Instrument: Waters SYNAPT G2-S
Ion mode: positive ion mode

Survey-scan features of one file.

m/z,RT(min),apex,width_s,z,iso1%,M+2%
124.037,0.56,2.4e3,33,-,-,-
300.842,0.62,1.2e3,24,-,-,-
137.071,0.77,2.4e3,17,-,-,-
332.095,0.77,1.8e3,12,-,-,-
185.042,0.77,1.8e3,12,-,-,-
114.092,0.77,1.5e3,12,-,-,-
197.053,0.77,1.5e3,17,-,-,-
129.067,0.77,1.4e3,12,-,-,-
123.056,0.77,1.1e3,24,-,-,-
241.030,0.77,1.0e3,17,-,-,-
241.128,0.77,9.8e2,24,-,-,-
170.081,0.77,7.1e2,45,-,-,-
111.056,0.77,6.8e2,24,-,-,-
228.099,0.77,6.3e2,24,-,-,-
142.939,0.85,1.6e3,13,-,-,-
248.113,0.85,1.4e3,17,-,-,-
346.124,0.85,1.3e3,17,-,-,-
404.997,0.91,2.7e3,17,-,-,-
302.086,0.91,1.7e3,17,-,-,-
230.982,0.91,1.7e3,15,-,-,-
137.060,0.91,1.6e3,20,-,-,-
253.077,0.91,1.3e3,20,-,-,-
406.168,0.91,1.0e3,20,-,-,-
186.992,0.91,1.0e3,23,-,-,-
173.961,0.91,8.6e2,36,-,-,-
276.180,0.91,5.8e2,20,-,-,-
206.982,0.91,5.6e2,20,-,-,-
230.103,0.99,2.5e3,16,-,-,-
127.039,0.99,2.5e3,25,-,-,-
231.145,0.99,1.7e3,20,-,-,-
198.062,0.99,1.7e3,15,-,-,-
124.991,0.99,1.6e3,20,-,-,-
240.085,0.99,1.3e3,16,-,-,-
313.082,0.99,1.2e3,20,-,-,-
364.063,0.99,1.1e3,17,-,-,-
200.128,0.99,3.9e2,20,-,-,-
199.108,1.04,2.6e3,20,-,-,-
248.149,1.04,2.5e3,25,-,-,-
357.103,1.04,2.1e3,20,1,31,-
181.097,1.04,2.0e3,20,-,-,-
